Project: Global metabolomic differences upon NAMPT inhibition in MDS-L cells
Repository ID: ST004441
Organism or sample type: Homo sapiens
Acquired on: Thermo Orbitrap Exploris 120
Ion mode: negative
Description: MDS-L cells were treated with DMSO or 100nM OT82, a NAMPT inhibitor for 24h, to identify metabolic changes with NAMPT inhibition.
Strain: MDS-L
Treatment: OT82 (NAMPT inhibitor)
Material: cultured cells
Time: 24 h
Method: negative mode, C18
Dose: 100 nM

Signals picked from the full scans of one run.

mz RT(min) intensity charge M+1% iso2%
401.079 1.79 4.7e5 1 19 -
192.049 1.79 6.0e6 1 10 4
289.102 1.79 1.8e6 1 16 4
215.129 1.79 6.4e5 1 9 -
221.082 1.80 1.2e6 1 14 -
214.145 1.80 1.0e6 1 13 -
374.222 1.81 1.1e6 1 19 31
241.072 1.81 6.2e5 2 37 -
248.080 1.82 4.4e6 2 25 -
487.306 1.82 9.5e5 1 25 29
126.965 1.82 8.8e5 - - -
103.040 1.82 4.5e5 - - -
161.046 1.82 1.0e6 - - -
149.061 1.82 1.0e6 1 10 -
255.088 1.82 5.8e5 2 33 -
431.229 1.83 8.7e5 1 27 -
179.057 1.83 7.1e5 - - -
229.145 1.83 6.2e5 1 11 -
171.103 1.83 4.8e5 1 11 -
185.118 1.83 4.6e5 1 13 -
228.161 1.83 1.3e6 1 13 -
126.965 1.84 9.1e5 - - -
315.181 1.84 7.4e5 1 22 -
362.970 1.84 6.5e5 - - -
318.980 1.84 6.2e5 - - -
303.051 1.84 5.3e5 1 16 -
187.134 1.85 1.1e6 - - -
331.140 1.85 5.9e5 - - -
299.044 1.85 1.9e6 1 6 10
447.134 1.85 1.7e6 1 24 -
300.098 1.85 5.8e5 - - -
285.083 1.86 8.2e6 1 7 -
243.160 1.86 2.0e6 1 13 -
412.966 1.86 1.1e6 1 9 -
368.977 1.86 7.6e5 - - -
239.078 1.87 2.4e7 1 7 7
242.176 1.87 2.2e7 1 14 1
299.099 1.87 7.2e6 1 9 8
240.077 1.87 2.5e6 1 12 6
286.083 1.87 7.5e5 - - -
221.067 1.87 7.1e5 - - -
482.261 1.87 5.1e5 1 22 -
310.164 1.87 4.7e5 - - -
253.144 1.87 5.0e5 1 18 -
103.040 1.88 4.9e5 - - -
275.054 1.88 4.6e6 1 7 41
80.917 1.88 6.2e5 - - -
287.080 1.88 5.9e5 1 8 -
443.141 1.88 5.2e5 - - -
126.965 1.88 9.0e5 - - -
207.106 1.89 1.0e6 - - -
129.092 1.90 5.8e5 1 9 -
112.986 1.92 1.0e6 - - -
265.148 1.92 9.5e6 1 12 5
297.153 1.92 8.9e6 1 16 5
215.165 1.92 1.0e6 1 12 -
213.150 1.93 1.3e6 1 13 -
293.176 1.93 6.9e5 1 21 -
221.121 1.94 8.9e6 - - -
207.106 1.94 1.4e6 1 10 -
311.169 1.95 2.2e7 1 18 5
279.164 1.95 1.1e6 1 12 -
126.965 1.95 9.3e5 - - -
237.098 1.95 6.5e5 1 13 -
222.121 1.95 5.0e5 1 16 9
309.174 1.95 2.6e6 1 13 -
161.100 1.95 4.4e5 - - -
353.200 1.97 1.7e6 1 16 4
222.125 1.97 8.7e5 - - -
325.184 1.97 1.9e7 1 19 4
293.179 1.97 2.5e6 1 13 4
397.227 1.97 7.8e5 1 18 -
421.227 1.97 5.2e5 1 27 -
143.108 1.98 6.1e6 1 10 -
126.965 1.98 9.0e5 - - -
149.061 1.99 5.2e5 - - -
339.200 2.00 1.1e7 1 20 5
337.206 2.01 7.7e5 - - -
293.176 2.01 1.9e6 1 17 -
473.283 2.02 1.6e6 1 35 6
381.232 2.02 5.6e5 1 21 -
417.211 2.02 6.3e5 1 26 -
270.207 2.03 8.8e5 1 18 -
277.145 2.04 5.4e5 1 16 -
489.278 2.04 5.0e5 1 35 -
215.165 2.06 9.6e5 1 12 -
811.533 2.06 1.1e6 - - -
449.249 2.06 4.6e5 2 52 -
816.576 2.08 6.1e5 - - -
810.529 2.08 2.1e6 - - -
423.163 2.08 4.7e5 1 24 -
786.529 2.09 9.5e5 - - -
401.302 2.09 4.6e5 1 26 -
239.060 2.10 4.1e6 1 5 10
223.028 2.10 1.5e6 1 5 9
240.059 2.10 6.3e5 - - -
366.222 2.10 5.0e5 - - -
792.576 2.10 4.9e5 1 50 -
787.532 2.11 4.6e5 - - -
836.545 2.11 5.5e5 - - -
465.304 2.13 1.1e6 1 27 -
239.129 2.13 7.4e5 1 14 -
243.197 2.14 7.8e5 1 12 -
422.328 2.15 5.7e5 1 32 -
431.184 2.15 1.7e6 1 18 -
207.139 2.15 1.5e6 1 15 -
445.200 2.15 1.4e6 1 26 -
421.156 2.15 6.2e5 1 19 32
366.221 2.16 1.0e6 - - -
473.218 2.17 5.8e7 1 28 5
459.202 2.17 2.4e7 1 28 4
157.123 2.17 1.1e7 1 9 -
449.174 2.17 6.5e6 1 25 32
365.164 2.17 3.8e6 1 9 9
134.895 2.17 3.3e6 - - -
453.271 2.17 2.6e6 - - -
419.151 2.17 1.8e6 1 15 -
136.892 2.17 1.1e6 - - -
456.203 2.17 9.5e5 1 27 -
571.328 2.17 9.1e5 1 37 -
383.175 2.17 5.8e5 1 18 15
241.181 2.17 4.7e5 1 18 -
487.419 2.17 1.4e6 1 32 6
429.180 2.17 1.1e6 1 19 -
463.328 2.17 4.9e5 1 36 -
211.134 2.18 2.5e6 1 13 -
255.197 2.18 8.4e5 1 15 -
454.274 2.18 5.4e5 - - -
80.917 2.19 7.2e5 - - -
126.965 2.19 1.0e6 - - -
446.170 2.19 8.6e5 1 19 -
306.197 2.19 5.7e5 1 22 -
618.477 2.20 5.8e5 1 31 -
313.239 2.20 1.4e6 1 21 -
421.148 2.20 7.0e5 - - -
255.233 2.20 6.2e5 - - -
389.309 2.21 4.8e7 - - -
375.293 2.21 2.7e7 1 21 3
351.203 2.21 1.1e7 1 13 8
365.218 2.21 9.4e6 1 13 6
305.197 2.21 8.2e6 1 13 6
467.287 2.21 3.9e6 1 24 -
519.391 2.21 2.1e6 1 33 5
411.170 2.21 1.6e6 - - -
413.197 2.21 6.7e5 1 23 -
865.503 2.21 7.6e5 1 70 -
403.289 2.21 5.7e5 1 28 -
533.406 2.22 1.9e6 1 37 -
425.185 2.22 1.3e6 - - -
449.295 2.22 5.7e5 1 26 45
390.313 2.22 1.1e7 - - -
428.874 2.22 5.5e5 - - -
315.254 2.23 1.5e6 1 23 -
417.341 2.23 5.8e5 - - -
257.176 2.24 1.0e8 1 15 1
587.471 2.24 7.5e6 1 37 6
563.381 2.24 3.2e6 1 33 5
83.050 2.24 2.1e6 1 5 -
127.040 2.24 1.4e6 1 6 -
515.359 2.24 1.3e6 1 33 -
325.163 2.24 1.1e6 1 19 -
339.179 2.24 8.5e5 1 26 -
671.380 2.24 8.4e5 1 36 -
665.449 2.24 7.9e5 1 47 14
303.181 2.24 7.2e5 1 16 -
353.164 2.24 6.3e5 1 13 -
315.134 2.24 4.5e5 1 15 42
313.079 2.24 3.1e6 - - -
183.139 2.24 1.3e6 - - -
314.077 2.24 5.6e5 - - -
444.246 2.24 5.8e5 - - -
91.022 2.24 5.2e5 - - -
171.139 2.26 4.7e6 1 11 -
366.222 2.26 9.1e5 - - -
501.435 2.26 8.9e5 1 34 -
243.197 2.27 9.4e5 1 14 -
341.174 2.28 4.1e6 1 13 40
325.184 2.28 1.4e6 - - -
470.261 2.28 1.3e6 1 23 -
391.315 2.28 1.3e6 - - -
445.239 2.28 1.1e6 1 24 -
365.265 2.28 4.7e6 1 18 -
443.242 2.28 2.9e6 - - -
885.550 2.28 1.5e6 1 52 21
391.306 2.28 1.5e6 - - -
366.221 2.28 1.1e6 - - -
407.265 2.28 9.3e5 - - -
271.228 2.28 8.0e5 1 19 -
311.169 2.29 1.8e6 1 18 -
297.153 2.29 7.9e5 - - -
309.174 2.29 5.4e5 - - -
78.919 2.29 5.8e5 - - -
132.868 2.30 1.1e6 - - -
82.954 2.30 5.8e5 - - -
339.200 2.30 8.9e5 1 18 -
366.222 2.31 8.8e5 - - -
269.212 2.31 7.7e5 1 18 -
132.868 2.33 1.1e6 - - -
123.902 2.33 8.9e5 - - -
78.919 2.33 7.7e5 - - -
